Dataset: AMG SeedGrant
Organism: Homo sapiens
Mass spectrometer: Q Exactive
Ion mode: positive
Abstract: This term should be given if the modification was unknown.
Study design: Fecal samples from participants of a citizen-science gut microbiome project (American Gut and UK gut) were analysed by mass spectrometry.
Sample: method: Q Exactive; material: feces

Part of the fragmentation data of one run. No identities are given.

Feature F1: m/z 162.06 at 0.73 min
116.053 | 100; 120.012 | 40; 145.032 | 12; 162.058 | 98

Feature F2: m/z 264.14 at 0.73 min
86.097 | 7; 132.102 | 4; 182.118 | 8; 200.128 | 49; 218.139 | 24; 228.123 | 43; 246.133 | 100; 264.144 | 11

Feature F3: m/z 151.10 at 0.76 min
82.014 | 10; 86.993 | 10; 89.060 | 39; 100.025 | 35; 105.004 | 15; 110.009 | 18; 118.035 | 11; 128.019 | 100; 146.030 | 16

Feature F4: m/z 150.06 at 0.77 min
87.027 | 8; 102.055 | 26; 104.053 | 100; 105.963 | 15; 133.032 | 76; 150.058 | 15

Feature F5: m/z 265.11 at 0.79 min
122.071 | 100; 144.048 | 28; 201.132 | 13; 219.142 | 7; 229.126 | 15; 247.137 | 34

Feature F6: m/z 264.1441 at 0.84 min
86.097 | 5; 182.117 | 4; 200.128 | 41; 218.139 | 19; 228.123 | 39; 246.133 | 100; 264.145 | 7

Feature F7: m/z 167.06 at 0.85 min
84.960 | 4; 110.035 | 14; 120.081 | 6; 121.084 | 40; 128.046 | 3; 167.056 | 100

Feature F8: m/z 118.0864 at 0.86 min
82.066 | 4; 83.050 | 14; 100.025 | 7; 100.076 | 34; 101.060 | 100; 118.086 | 68

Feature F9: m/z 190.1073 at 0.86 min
84.081 | 20; 85.065 | 21; 102.092 | 38; 144.102 | 100; 144.138 | 7; 148.097 | 19; 190.107 | 8

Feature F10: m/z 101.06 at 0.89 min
83.050 | 36; 84.081 | 3; 89.002 | 2; 101.060 | 100

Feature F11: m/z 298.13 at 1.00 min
120.081 | 8; 166.086 | 5; 216.102 | 6; 234.112 | 33; 252.123 | 10; 253.128 | 5; 262.107 | 46; 280.118 | 100; 298.128 | 8

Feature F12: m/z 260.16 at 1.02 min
84.045 | 8; 86.097 | 27; 132.102 | 16; 143.118 | 15; 147.113 | 10; 157.133 | 8; 197.128 | 52; 214.143 | 17; 242.150 | 100; 243.134 | 53

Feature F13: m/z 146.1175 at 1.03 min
76.040 | 7; 87.045 | 48; 100.076 | 4; 112.112 | 7; 118.968 | 5; 128.019 | 8; 128.071 | 5; 128.107 | 4; 129.139 | 8; 146.118 | 100

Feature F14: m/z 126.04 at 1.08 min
84.960 | 100; 91.023 | 6; 102.971 | 20; 104.031 | 9; 113.036 | 12; 120.981 | 7; 126.044 | 22

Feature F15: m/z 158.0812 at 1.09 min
84.045 | 10; 112.076 | 64; 116.071 | 6; 125.003 | 4; 130.086 | 3; 158.081 | 100

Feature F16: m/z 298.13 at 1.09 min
120.081 | 7; 216.102 | 4; 234.112 | 34; 252.123 | 10; 253.128 | 12; 262.107 | 45; 280.118 | 100; 298.129 | 6

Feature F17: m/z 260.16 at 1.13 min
86.097 | 22; 132.102 | 18; 143.118 | 35; 147.113 | 9; 171.113 | 15; 197.128 | 48; 214.108 | 15; 214.143 | 28; 242.150 | 100; 243.134 | 51

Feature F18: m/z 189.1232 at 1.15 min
75.056 | 14; 86.097 | 68; 132.102 | 66; 143.118 | 100; 189.123 | 7

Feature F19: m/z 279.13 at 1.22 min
116.071 | 100; 136.076 | 75; 147.044 | 6; 149.023 | 22; 215.139 | 9; 233.069 | 12; 251.080 | 12; 262.107 | 9; 279.134 | 54

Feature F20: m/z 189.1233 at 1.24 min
75.056 | 9; 86.097 | 83; 132.102 | 92; 143.118 | 100; 189.123 | 10

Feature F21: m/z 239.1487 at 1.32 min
89.060 | 100; 133.086 | 62; 151.096 | 6; 177.112 | 7; 239.149 | 18

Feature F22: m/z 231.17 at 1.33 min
86.097 | 100; 231.171 | 15

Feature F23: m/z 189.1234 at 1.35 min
75.056 | 4; 86.097 | 88; 132.102 | 100; 143.118 | 93; 189.123 | 11

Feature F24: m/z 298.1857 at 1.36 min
89.060 | 8; 103.039 | 22; 121.087 | 6; 133.086 | 14; 147.065 | 6; 207.123 | 27; 235.118 | 45; 253.128 | 100; 280.117 | 8; 298.185 | 32

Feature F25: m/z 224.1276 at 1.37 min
155.975 | 5; 156.982 | 4; 160.112 | 6; 165.055 | 100; 178.123 | 10; 200.972 | 11; 224.128 | 34

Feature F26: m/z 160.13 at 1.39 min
90.948 | 5; 101.060 | 22; 113.964 | 51; 131.974 | 20; 141.959 | 5; 160.133 | 100

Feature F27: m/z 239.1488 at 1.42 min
89.060 | 100; 133.086 | 61; 151.096 | 5; 177.112 | 8; 195.123 | 4; 239.149 | 19

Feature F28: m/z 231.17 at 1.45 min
86.097 | 100; 231.170 | 14

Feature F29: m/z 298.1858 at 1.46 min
89.060 | 7; 103.039 | 23; 121.086 | 7; 131.070 | 7; 133.086 | 14; 147.065 | 4; 207.122 | 26; 235.117 | 43; 253.128 | 100; 298.186 | 32

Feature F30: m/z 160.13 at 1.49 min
90.948 | 8; 101.060 | 23; 113.964 | 73; 129.953 | 3; 131.974 | 31; 141.959 | 7; 160.133 | 100

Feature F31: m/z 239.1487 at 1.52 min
89.060 | 100; 133.086 | 60; 151.097 | 5; 177.112 | 7; 195.123 | 4; 239.149 | 18

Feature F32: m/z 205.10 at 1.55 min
144.081 | 5; 146.060 | 32; 159.092 | 5; 188.070 | 100

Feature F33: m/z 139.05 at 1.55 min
91.023 | 11; 104.031 | 26; 113.036 | 36; 115.970 | 54; 116.972 | 11; 117.039 | 18; 119.002 | 13; 126.044 | 100; 137.012 | 8; 139.051 | 77

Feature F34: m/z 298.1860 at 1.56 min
89.060 | 8; 103.039 | 25; 121.086 | 7; 131.071 | 6; 133.086 | 16; 147.065 | 6; 207.123 | 24; 235.117 | 54; 253.128 | 100; 298.185 | 31

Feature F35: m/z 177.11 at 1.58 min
88.969 | 18; 89.060 | 32; 107.951 | 13; 125.961 | 15; 128.951 | 100; 135.945 | 42; 146.961 | 56; 149.023 | 15; 153.956 | 28; 158.961 | 23

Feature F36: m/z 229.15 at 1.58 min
86.097 | 49; 116.071 | 100; 183.113 | 6

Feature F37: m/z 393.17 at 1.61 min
149.023 | 12; 150.027 | 9; 151.028 | 4; 167.034 | 3; 168.037 | 1; 197.067 | 1; 309.180 | 11; 357.202 | 6; 375.211 | 4; 393.172 | 100

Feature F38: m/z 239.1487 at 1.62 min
89.060 | 100; 133.086 | 59; 151.096 | 5; 177.112 | 8; 239.149 | 18

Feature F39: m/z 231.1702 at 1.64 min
86.097 | 100; 132.102 | 13; 185.165 | 11; 231.170 | 28

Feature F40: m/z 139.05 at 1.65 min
91.023 | 13; 104.031 | 25; 113.036 | 40; 115.970 | 29; 117.039 | 14; 119.002 | 13; 126.044 | 100; 135.049 | 6; 137.012 | 7; 139.051 | 71

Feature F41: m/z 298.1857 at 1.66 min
89.061 | 5; 103.039 | 25; 121.086 | 8; 131.070 | 9; 133.086 | 16; 147.066 | 4; 207.122 | 22; 235.117 | 40; 253.128 | 100; 298.186 | 30

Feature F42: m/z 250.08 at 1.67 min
139.022 | 14; 167.035 | 58; 176.040 | 50; 186.022 | 10; 197.045 | 25; 204.053 | 52; 213.058 | 11; 226.954 | 12; 232.117 | 11; 250.077 | 100

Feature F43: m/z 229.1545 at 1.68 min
86.097 | 48; 116.071 | 100; 229.155 | 39

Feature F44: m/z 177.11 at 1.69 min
88.969 | 18; 89.060 | 59; 114.972 | 12; 125.961 | 14; 128.951 | 100; 135.946 | 39; 146.961 | 52; 149.024 | 14; 153.956 | 20; 158.961 | 16

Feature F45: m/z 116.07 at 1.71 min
75.027 | 8; 76.906 | 1; 88.076 | 2; 88.979 | 2; 90.948 | 2; 92.949 | 13; 93.037 | 18; 110.958 | 2; 113.964 | 3; 116.071 | 100

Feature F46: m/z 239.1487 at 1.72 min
89.060 | 100; 133.086 | 63; 151.096 | 6; 177.112 | 7; 239.149 | 19

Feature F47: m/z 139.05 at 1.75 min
91.023 | 14; 104.031 | 26; 113.036 | 34; 115.970 | 27; 117.039 | 13; 119.002 | 12; 126.044 | 100; 135.049 | 7; 137.012 | 6; 139.051 | 73

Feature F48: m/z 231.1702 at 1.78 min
86.097 | 100; 132.102 | 19; 185.165 | 14; 231.170 | 33

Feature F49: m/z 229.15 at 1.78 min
86.097 | 48; 116.071 | 100

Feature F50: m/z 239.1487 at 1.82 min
89.060 | 100; 133.086 | 64; 151.097 | 6; 177.112 | 7; 195.123 | 4; 239.149 | 19

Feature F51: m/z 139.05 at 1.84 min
91.023 | 12; 104.031 | 24; 113.036 | 35; 115.970 | 14; 117.039 | 13; 119.002 | 12; 126.044 | 100; 135.049 | 5; 137.012 | 5; 139.051 | 71

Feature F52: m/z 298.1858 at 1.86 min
89.060 | 7; 103.039 | 21; 121.086 | 7; 131.070 | 6; 133.086 | 15; 147.065 | 5; 207.123 | 24; 235.117 | 19; 253.128 | 100; 298.186 | 19

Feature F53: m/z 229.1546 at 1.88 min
86.097 | 46; 116.071 | 100; 229.154 | 29

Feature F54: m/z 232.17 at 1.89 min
86.097 | 100; 87.100 | 73; 132.102 | 5; 133.106 | 5; 186.113 | 6; 186.168 | 19; 232.173 | 34

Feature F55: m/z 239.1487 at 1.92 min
89.060 | 100; 133.086 | 66; 151.096 | 5; 177.112 | 8; 195.122 | 4; 239.149 | 18

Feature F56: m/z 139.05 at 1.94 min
79.950 | 7; 91.023 | 17; 104.031 | 20; 113.036 | 30; 115.970 | 61; 116.972 | 10; 117.039 | 12; 119.002 | 11; 126.044 | 100; 139.051 | 69

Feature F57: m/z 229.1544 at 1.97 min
86.097 | 45; 116.071 | 100; 229.154 | 31

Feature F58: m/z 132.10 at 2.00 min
86.097 | 100; 90.948 | 10; 113.964 | 16

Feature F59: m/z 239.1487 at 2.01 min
89.060 | 100; 133.086 | 63; 151.096 | 6; 177.112 | 9; 195.122 | 4; 239.149 | 18

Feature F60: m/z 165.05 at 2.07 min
116.966 | 5; 118.963 | 9; 123.044 | 35; 137.060 | 100; 141.978 | 52

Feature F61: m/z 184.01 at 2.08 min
90.948 | 13; 113.964 | 48; 114.965 | 4; 131.974 | 20; 138.063 | 9; 160.972 | 4; 160.989 | 18; 166.058 | 16; 179.000 | 100

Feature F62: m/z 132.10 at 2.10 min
86.097 | 100; 90.948 | 10; 113.964 | 19

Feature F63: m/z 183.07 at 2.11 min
90.948 | 5; 113.964 | 100; 123.044 | 12; 131.974 | 39; 137.060 | 54; 141.959 | 35; 159.969 | 37; 165.055 | 67

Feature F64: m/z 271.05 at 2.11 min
90.948 | 15; 130.979 | 9; 145.065 | 8; 148.990 | 8; 160.989 | 16; 179.000 | 63; 230.023 | 9; 248.034 | 100; 254.131 | 12; 266.044 | 43

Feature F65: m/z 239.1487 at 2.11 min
89.060 | 100; 133.086 | 66; 151.096 | 5; 177.112 | 8; 239.149 | 20

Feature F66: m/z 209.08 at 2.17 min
123.044 | 15; 147.044 | 6; 149.060 | 100; 163.075 | 31; 191.070 | 24; 203.938 | 7; 209.080 | 9

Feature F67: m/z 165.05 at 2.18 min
109.065 | 5; 118.963 | 5; 123.044 | 30; 137.060 | 100; 141.979 | 31

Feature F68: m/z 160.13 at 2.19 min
90.948 | 11; 101.060 | 12; 113.964 | 100; 131.974 | 43; 141.959 | 11; 160.133 | 56

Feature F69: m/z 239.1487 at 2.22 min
89.060 | 100; 133.086 | 61; 151.096 | 5; 177.112 | 6; 195.122 | 4; 239.149 | 20

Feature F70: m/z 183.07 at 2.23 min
113.964 | 61; 123.044 | 18; 131.974 | 24; 137.060 | 78; 141.959 | 21; 159.969 | 21; 165.055 | 100

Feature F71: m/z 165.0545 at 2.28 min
118.963 | 5; 123.044 | 30; 137.060 | 100; 141.979 | 24; 165.055 | 74

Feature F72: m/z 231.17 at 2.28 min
86.097 | 66; 132.102 | 56; 185.165 | 21; 231.170 | 100

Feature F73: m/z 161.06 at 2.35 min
78.950 | 8; 104.031 | 5; 114.972 | 18; 126.044 | 41; 137.987 | 83; 139.051 | 100; 148.057 | 20

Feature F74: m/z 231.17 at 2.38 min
86.097 | 100; 118.087 | 12; 132.102 | 31; 185.165 | 15; 214.144 | 4; 231.170 | 71

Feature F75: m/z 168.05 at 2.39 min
116.966 | 19; 117.039 | 10; 126.044 | 38; 133.034 | 5; 139.052 | 100; 139.982 | 16; 144.962 | 5; 146.041 | 32; 148.057 | 17; 155.047 | 11

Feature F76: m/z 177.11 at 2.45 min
89.060 | 100; 128.951 | 43; 133.086 | 6; 135.945 | 17; 146.961 | 24; 149.024 | 11; 153.957 | 12; 158.961 | 8; 177.112 | 20

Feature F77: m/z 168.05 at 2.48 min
113.036 | 5; 116.966 | 11; 117.039 | 9; 126.044 | 33; 139.052 | 100; 139.982 | 8; 146.041 | 21; 148.057 | 15; 155.047 | 6

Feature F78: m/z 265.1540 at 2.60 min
103.039 | 9; 120.081 | 100; 130.050 | 22; 219.149 | 6; 247.072 | 4; 265.155 | 24

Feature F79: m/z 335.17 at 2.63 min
303.141 | 41; 335.167 | 100

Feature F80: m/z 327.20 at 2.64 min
89.060 | 100; 133.086 | 96; 177.112 | 27; 221.138 | 4; 239.148 | 5; 283.175 | 6; 327.201 | 51

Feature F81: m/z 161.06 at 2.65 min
113.036 | 8; 114.971 | 15; 117.039 | 6; 126.044 | 47; 137.987 | 70; 139.052 | 100; 148.057 | 26

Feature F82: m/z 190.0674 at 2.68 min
126.044 | 9; 139.052 | 38; 146.040 | 6; 152.059 | 11; 161.065 | 100; 166.981 | 4; 168.054 | 41; 190.067 | 98

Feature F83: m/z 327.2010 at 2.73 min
89.060 | 100; 133.086 | 93; 177.112 | 25; 239.149 | 5; 283.175 | 5; 327.201 | 46

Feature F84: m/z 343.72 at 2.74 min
89.060 | 64; 133.086 | 72; 177.112 | 24; 221.138 | 5; 239.148 | 5; 283.175 | 5; 327.201 | 100

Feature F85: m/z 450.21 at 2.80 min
195.065 | 100; 391.138 | 36; 450.212 | 45

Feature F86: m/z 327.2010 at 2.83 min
89.060 | 100; 133.086 | 95; 177.112 | 26; 221.139 | 4; 239.148 | 6; 283.175 | 6; 327.201 | 55

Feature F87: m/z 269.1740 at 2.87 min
135.080 | 8; 151.112 | 11; 179.107 | 11; 191.143 | 12; 193.122 | 13; 205.159 | 8; 215.143 | 12; 233.153 | 38; 251.164 | 26; 269.175 | 100

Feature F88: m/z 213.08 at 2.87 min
89.060 | 16; 138.032 | 100; 147.038 | 55; 160.046 | 77; 169.051 | 18; 182.059 | 49; 191.064 | 52; 204.071 | 10; 205.016 | 18; 213.077 | 90

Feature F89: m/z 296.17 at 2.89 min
89.060 | 38; 103.039 | 100; 131.070 | 30; 133.086 | 22; 177.112 | 22; 191.091 | 23; 251.149 | 25; 269.159 | 21; 279.144 | 87; 296.170 | 69

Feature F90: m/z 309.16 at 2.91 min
86.099 | 4; 89.062 | 7; 133.088 | 6; 173.052 | 9; 181.049 | 5; 225.076 | 40; 275.091 | 37; 276.095 | 3; 280.122 | 20; 309.157 | 100

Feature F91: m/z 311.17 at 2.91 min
89.060 | 100; 133.086 | 87; 177.112 | 26; 195.122 | 6; 205.107 | 5; 239.148 | 6; 252.095 | 11; 283.175 | 49; 311.171 | 9

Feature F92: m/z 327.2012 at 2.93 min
89.060 | 100; 133.086 | 91; 177.112 | 25; 239.149 | 5; 283.175 | 5; 327.201 | 46

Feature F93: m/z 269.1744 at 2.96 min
135.081 | 10; 151.112 | 11; 179.107 | 9; 191.143 | 11; 193.122 | 11; 205.158 | 8; 215.143 | 11; 233.154 | 37; 251.164 | 28; 269.175 | 100

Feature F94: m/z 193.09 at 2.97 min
107.049 | 12; 133.065 | 100; 147.080 | 15; 175.075 | 15

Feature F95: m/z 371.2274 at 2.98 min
89.060 | 100; 133.086 | 93; 177.112 | 32; 221.137 | 6; 283.175 | 5; 327.201 | 4; 371.227 | 42

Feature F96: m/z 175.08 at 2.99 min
105.070 | 7; 133.065 | 100; 145.065 | 4; 147.080 | 24

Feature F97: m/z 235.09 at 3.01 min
89.060 | 13; 138.032 | 58; 147.038 | 34; 160.046 | 75; 182.059 | 53; 191.064 | 6; 204.072 | 34; 205.016 | 7; 213.077 | 30; 235.090 | 100

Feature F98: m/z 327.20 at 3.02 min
89.060 | 100; 133.086 | 94; 177.112 | 27; 239.149 | 4; 283.175 | 6; 327.201 | 46

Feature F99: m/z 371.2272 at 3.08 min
89.060 | 100; 133.086 | 87; 177.112 | 30; 221.138 | 5; 283.174 | 6; 327.201 | 5; 371.227 | 40

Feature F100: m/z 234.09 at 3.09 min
139.052 | 7; 161.065 | 27; 174.072 | 10; 181.062 | 8; 183.078 | 42; 196.085 | 9; 203.075 | 7; 205.091 | 50; 212.080 | 8; 234.093 | 100
